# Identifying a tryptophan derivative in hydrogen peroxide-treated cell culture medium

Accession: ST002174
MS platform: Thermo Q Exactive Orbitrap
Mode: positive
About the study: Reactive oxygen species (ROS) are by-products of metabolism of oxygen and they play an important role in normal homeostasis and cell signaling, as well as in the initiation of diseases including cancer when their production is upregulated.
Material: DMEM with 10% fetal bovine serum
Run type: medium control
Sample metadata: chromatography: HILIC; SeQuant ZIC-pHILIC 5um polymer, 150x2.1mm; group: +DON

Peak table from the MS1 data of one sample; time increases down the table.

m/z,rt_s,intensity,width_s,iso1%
212.1509,368,8.8e4,9,-
220.1764,368,8.0e4,17,-
305.2193,368,5.8e4,10,-
215.1383,369,7.3e4,28,-
261.1338,369,5.1e4,28,-
129.0658,369,4.0e4,33,-
264.0810,369,3.9e4,24,-
172.1327,369,3.6e4,18,-
156.0651,369,3.0e4,27,-
137.0759,370,1.6e5,24,-
202.1067,370,1.4e5,31,13
280.1325,370,1.1e5,36,15
172.1521,370,1.0e5,26,-
230.2470,370,9.5e4,53,-
120.1020,370,8.9e4,15,-
225.0685,370,6.9e4,20,-
306.1209,370,6.3e4,24,-
155.0580,370,6.1e4,22,-
182.0599,370,6.0e4,23,-
305.0259,370,5.8e4,29,-
144.0654,370,5.4e4,64,-
138.0650,370,4.5e4,8,-
246.1135,370,3.6e4,22,-
191.1019,370,3.2e4,9,-
184.0963,372,5.5e4,26,-
324.0904,372,4.5e4,25,-
239.1744,372,3.1e4,41,-
132.1019,373,1.0e5,13,-
258.0729,373,7.1e4,25,-
154.0256,374,1.1e5,20,-
276.1254,374,8.9e4,37,-
112.0621,374,6.8e4,17,-
178.0527,374,4.8e4,26,-
290.1223,374,3.9e4,21,-
137.0587,374,3.6e4,20,-
134.1175,374,3.3e4,21,-
73.0766,376,1.3e5,5,-
391.9594,380,3.1e4,83,-
338.1651,382,3.8e5,29,-
219.0757,382,4.8e4,22,-
87.0446,382,3.0e4,32,-
182.1019,384,2.9e5,24,-
237.0862,384,2.3e5,24,11
137.0457,384,1.5e5,18,-
142.0862,384,1.1e5,27,-
126.0663,384,7.7e4,50,-
96.0449,384,4.6e4,18,-
128.9535,385,3.3e5,27,-
360.1470,385,1.7e5,29,7
165.0755,385,1.7e5,24,-
90.0555,385,6.6e4,30,-
350.1199,386,2.0e5,26,15
218.1381,386,1.4e5,21,10
141.0507,386,4.3e4,36,-
125.0599,386,3.9e4,25,-
250.1276,388,1.8e5,20,10
100.1125,388,9.8e4,287,-
103.0394,388,3.9e4,25,-
166.0721,388,3.7e4,14,-
167.0924,392,8.4e4,13,-
175.1073,392,3.8e4,11,-
100.0397,393,1.2e5,16,-
104.0531,393,3.0e4,13,-
255.1442,395,5.3e4,33,-
166.1237,396,6.9e4,7,-
286.1210,396,3.6e4,20,-
145.1334,398,2.6e5,7,-
175.1439,398,5.1e4,13,-
289.0397,398,3.3e4,11,-
187.1435,399,7.7e4,14,-
186.1134,399,4.1e4,33,-
120.1050,401,1.4e5,7,-
115.0504,401,6.5e4,13,-
220.1551,401,3.2e4,21,-
241.1538,402,3.3e5,24,11
149.0593,402,2.5e5,6,-
120.0563,402,2.3e5,7,-
258.1691,402,9.9e4,14,-
300.1195,402,9.5e4,20,-
241.2026,402,5.6e4,47,-
245.0759,402,4.2e4,21,-
168.0684,402,4.0e4,27,-
149.0819,402,3.9e4,32,-
212.0389,403,1.9e5,8,-
210.1330,403,8.5e4,15,-
317.1389,403,6.3e4,26,-
204.0051,403,5.8e4,22,-
120.0659,403,5.2e4,46,-
116.0447,403,4.9e4,10,-
166.1165,403,3.0e4,13,-
323.1526,405,3.0e5,24,-
166.2018,405,1.3e5,10,-
229.1538,405,1.2e5,19,-
176.2396,405,1.2e5,18,-
113.0348,405,1.1e5,18,-
162.0758,405,1.1e5,30,-
380.1902,405,7.1e4,38,-
534.2527,405,5.7e4,18,-
120.1521,405,5.2e4,17,-
277.1788,405,4.5e4,46,-
129.1840,405,4.5e4,17,-
267.0578,405,4.0e4,15,-
235.1278,405,3.7e4,15,-
211.9258,405,3.6e4,20,-
148.9901,405,3.4e4,24,-
259.0679,405,3.3e4,15,-
270.1076,405,3.2e4,24,-
120.1041,406,4.1e5,5,8
146.1173,406,3.3e5,19,8
129.1305,406,2.9e5,7,-
212.1491,406,1.7e5,17,-
175.9855,406,1.4e5,17,-
235.0795,406,9.2e4,64,-
120.0090,406,7.0e4,13,-
130.1589,406,4.9e4,12,-
129.0244,406,4.6e4,16,-
209.0680,406,3.5e4,52,-
153.9986,406,3.5e4,13,-
315.1574,406,3.3e4,22,-
478.1449,406,3.0e4,20,-
168.0650,406,3.0e4,28,-
129.0782,407,3.6e5,12,-
377.1728,407,1.7e5,17,26
193.0941,407,1.2e5,60,-
121.0779,407,1.1e5,14,-
233.9140,407,9.4e4,45,-
182.0807,407,6.6e4,12,-
128.1075,407,6.1e4,20,-
340.1515,407,5.9e4,17,-
264.6237,407,5.6e4,24,-
210.0131,407,5.5e4,21,-
150.0758,407,4.9e4,15,-
208.0633,407,3.9e4,22,-
628.3297,407,3.9e4,22,-
456.8809,407,3.7e4,15,-
332.1095,407,3.7e4,12,-
300.1674,407,3.3e4,24,-
175.4668,407,3.2e4,11,-
166.6808,407,3.0e4,15,-
170.0960,407,3.0e4,15,-
140.0791,409,3.5e5,17,-
144.0806,409,3.1e5,16,10
190.0492,409,2.2e5,20,-
91.0547,409,1.9e5,17,-
190.0855,409,1.8e5,17,-
174.1065,409,1.7e5,17,-
244.0626,409,1.2e5,20,-
351.2184,409,1.1e5,13,-
175.0676,409,8.2e4,13,-
221.1164,409,8.0e4,66,-
205.1177,409,7.3e4,28,-
213.0928,409,5.8e4,14,-
113.0969,409,5.0e4,15,-
174.1125,409,4.9e4,21,-
528.2404,409,4.7e4,16,-
105.0427,409,4.7e4,70,-
122.0965,409,4.4e4,34,-
100.0938,409,4.3e4,21,-
461.6294,409,3.9e4,14,-
229.0577,409,3.3e4,20,-
279.2569,409,3.3e4,15,-
70.0657,409,3.3e4,18,-
245.0588,409,3.2e4,12,-
124.0412,409,3.2e4,45,-
185.1165,409,3.1e4,14,-
115.0868,410,3.4e5,12,-
114.0728,410,3.4e5,17,-
158.0896,410,3.3e5,14,-
210.0495,410,3.1e5,22,-
207.1121,410,3.0e5,12,-
169.0839,410,2.8e5,14,-
198.0948,410,2.8e5,18,-
188.0676,410,2.8e5,17,-
341.1912,410,1.8e5,13,-
172.1158,410,1.1e5,28,-
110.0779,410,1.1e5,14,-
177.1194,410,9.7e4,16,-
363.1730,410,8.1e4,13,-
93.0703,410,7.2e4,15,-
121.0648,410,5.1e4,9,-
353.4339,410,4.1e4,18,-
115.4061,410,3.4e4,10,-
320.2420,410,3.3e4,24,-
102.0467,410,3.3e4,20,-
170.1305,410,3.2e4,17,-
98.9845,410,3.2e4,20,-
88.3579,410,3.2e4,16,-
554.2426,410,3.0e4,12,-
217.1392,411,3.4e5,13,-
220.0766,411,2.9e5,24,-
167.0834,411,2.7e5,15,-
204.1224,411,2.0e5,25,-
212.1514,411,1.7e5,15,-
387.2000,411,1.7e5,17,-
199.1157,411,1.5e5,16,-
254.0898,411,1.2e5,17,-
201.0515,411,9.9e4,22,-
148.0754,411,6.0e4,10,-
127.0979,411,5.7e4,9,-
189.0346,411,5.6e4,22,-
300.2886,411,5.6e4,22,-
353.1458,411,5.4e4,8,-
159.1125,411,5.4e4,13,-
105.0701,411,5.0e4,11,-
283.1601,411,4.9e4,24,-
101.0713,411,4.8e4,33,-
366.1300,411,4.2e4,12,-
246.1440,411,4.2e4,17,-
121.0285,411,4.1e4,11,-
407.1368,411,4.1e4,21,-
904.8027,411,3.7e4,19,-
172.0964,411,3.6e4,22,-
319.0952,411,3.5e4,26,-
187.0762,411,3.5e4,18,-
176.7629,411,3.4e4,9,-
379.1380,411,3.2e4,16,-
176.7570,411,3.1e4,11,-
132.0523,411,3.0e4,20,-
152.1073,413,2.4e5,17,-
276.1431,413,1.7e5,29,-
194.0839,413,1.1e5,28,-
98.0781,413,1.1e5,17,-
105.0662,413,7.1e4,14,-
302.1226,413,4.7e4,17,-
223.0333,413,4.7e4,21,-
428.2031,413,4.5e4,11,-
414.2437,413,4.2e4,9,-
103.0734,413,4.0e4,17,-
421.1362,413,3.8e4,18,-
111.1023,413,3.7e4,11,-
423.1415,413,3.2e4,18,-
223.9491,413,3.1e4,13,-
133.8437,413,3.0e4,16,-
280.1348,413,3.0e4,18,-
208.1173,414,1.8e5,24,-
175.1516,414,7.4e4,14,-
171.0911,414,3.8e4,12,-
904.7887,414,3.4e4,20,-
226.1973,414,3.4e4,18,-
120.1051,415,3.4e5,13,-
146.0268,415,4.6e4,20,-
253.1172,415,3.1e4,10,-
137.0457,416,8.6e4,16,-
213.1592,416,3.6e4,27,-
212.2113,416,3.6e4,29,-
211.0531,416,3.1e4,20,-
362.0847,418,1.7e5,25,14
212.0392,418,1.5e5,13,-
284.1246,418,6.7e4,20,-
218.1531,418,3.5e4,99,-
235.9121,419,7.6e4,132,-
265.1385,419,3.7e4,18,-
153.0705,420,6.8e4,16,-
221.0744,420,4.0e4,25,-
260.0689,420,3.3e4,10,-
137.0807,422,9.6e4,13,-
174.0758,422,7.9e4,20,-
150.0339,422,3.3e4,21,-
114.0552,423,3.8e5,14,15
117.0652,423,2.9e5,17,16
168.0442,423,8.1e4,20,-
164.0373,423,6.3e4,19,-
228.0970,423,4.4e4,17,-
299.1091,423,3.1e4,16,-
159.0625,424,4.4e4,12,-
218.0710,424,3.8e4,19,-
396.9148,424,3.0e4,15,-
128.9536,425,2.2e5,10,-
214.0637,425,8.7e4,20,-
95.0608,427,2.8e5,58,-
112.0508,427,2.5e5,14,-
86.0606,428,2.5e5,11,-
262.1639,428,3.5e4,27,-
125.0379,428,3.4e4,56,-
225.0815,430,4.7e4,23,-
282.2165,431,9.8e4,33,-
203.0808,431,7.0e4,19,-
132.0769,431,4.5e4,9,-
81.0453,431,4.0e4,128,-
216.0574,431,3.5e4,19,-
140.1248,433,6.3e4,5,-
102.0716,433,6.3e4,25,-
285.2161,433,5.9e4,19,-
176.0913,433,3.3e4,15,-
387.1521,433,3.1e4,13,-
183.0870,434,1.5e5,16,-
140.0946,434,3.5e4,12,-
194.0836,435,1.0e5,7,-
266.1168,435,6.4e4,31,-
329.1412,435,3.1e4,15,-
139.0677,435,3.0e4,13,-
176.0652,437,2.2e5,17,-
144.1016,437,1.9e5,20,-
262.1098,437,5.2e4,28,-
221.0913,438,2.4e5,23,-
183.0824,438,1.2e5,17,-
178.1067,438,5.9e4,17,-
213.0937,438,5.2e4,17,-
176.0841,438,5.1e4,25,-
139.0587,438,4.1e4,11,-
213.1226,438,3.5e4,21,-
231.0732,439,2.0e5,17,11
132.0186,439,1.9e5,14,-
140.1249,439,1.8e5,9,-
94.0655,439,1.5e5,16,-
154.0833,439,1.1e5,16,-
252.1009,439,3.8e4,21,-
146.0595,439,3.8e4,20,-
416.2594,439,3.0e4,14,-
186.1231,441,6.3e4,44,-
263.1956,441,4.8e4,12,-
169.0798,441,3.7e4,24,-
125.6025,441,3.7e4,22,-
326.1912,441,3.6e4,16,-
224.1133,441,3.6e4,18,-
253.0550,441,3.2e4,16,-
173.1279,442,2.8e5,14,-
192.0647,442,2.2e5,16,12
180.1449,442,1.9e5,14,-
136.0754,442,1.1e5,16,-
176.0926,442,9.8e4,5,-
165.0876,442,9.0e4,20,-
270.2125,442,5.7e4,11,-
662.4988,442,4.6e4,26,-
206.1285,442,4.2e4,5,-
285.1774,442,4.2e4,14,-
467.1871,442,4.1e4,13,-
423.2761,442,4.0e4,13,-
336.1582,442,3.9e4,13,-
349.1859,442,3.4e4,17,-
377.2494,442,3.4e4,14,-
92.1268,443,2.4e5,11,-
86.0828,443,2.4e5,8,-
92.0950,443,1.9e5,6,-
212.1512,443,1.7e5,6,-
87.0939,443,1.6e5,12,-
343.1884,443,1.2e5,18,-
137.1122,443,1.0e5,14,-
128.0706,443,8.6e4,26,-
350.2056,443,7.1e4,18,-
93.1169,443,4.9e4,17,-
137.0708,443,4.3e4,23,-
292.1945,443,4.1e4,16,-
131.6817,443,3.5e4,11,-
243.1406,443,3.2e4,20,-
122.0713,443,3.2e4,37,-
161.1005,445,7.0e4,16,-
370.2323,445,5.1e4,25,-
146.0600,445,4.8e4,18,-
140.0814,445,4.0e4,27,-
94.0455,445,3.8e4,61,-
132.5238,445,3.6e4,18,-
130.0864,445,3.2e4,13,-
146.0810,446,7.1e4,37,-
236.1234,446,5.5e4,23,-
179.0300,446,3.8e4,15,-
240.2060,447,3.2e5,31,19
126.0774,447,2.8e5,15,-
86.1112,447,2.4e5,8,-
156.0764,447,1.3e5,28,-
183.1850,447,1.0e5,27,-
132.0470,447,7.3e4,10,-
273.1774,447,3.7e4,14,-
340.1057,448,2.1e5,26,-
121.0722,448,9.3e4,12,-
334.0919,448,8.1e4,26,-
300.1195,448,5.5e4,18,-
236.1484,448,5.2e4,37,-
266.1601,448,4.9e4,23,-
157.0482,448,4.2e4,19,-
111.0443,448,3.5e4,23,-
139.0899,450,3.3e5,8,-
205.1257,450,2.2e5,18,-
102.0665,450,1.5e5,12,-
86.0828,450,1.2e5,8,-
332.0952,450,4.0e4,19,-
195.0983,451,7.8e4,12,-
135.0376,452,8.0e4,19,-
164.0912,452,4.0e4,13,-
176.0927,453,2.6e5,19,-
237.0861,453,1.7e5,18,14
133.0597,453,1.0e5,19,-
76.0763,453,1.0e5,17,-
100.0761,453,9.6e4,52,-
206.1291,453,8.9e4,18,-
198.0747,453,3.2e4,15,-
136.0635,455,3.8e5,18,-
107.9671,455,3.5e5,21,-
134.0631,455,2.4e5,21,-
167.0924,456,3.2e5,10,-
162.0756,456,9.8e4,21,-
84.0449,456,5.0e4,21,-
264.0071,457,4.5e4,17,-
121.0811,457,3.3e4,10,-
145.0136,457,3.2e4,69,-
171.0759,457,3.0e4,22,-
139.1491,459,3.9e5,9,-
307.0428,459,2.5e5,21,-
212.1514,459,1.4e5,8,-
89.0554,459,9.7e4,16,-
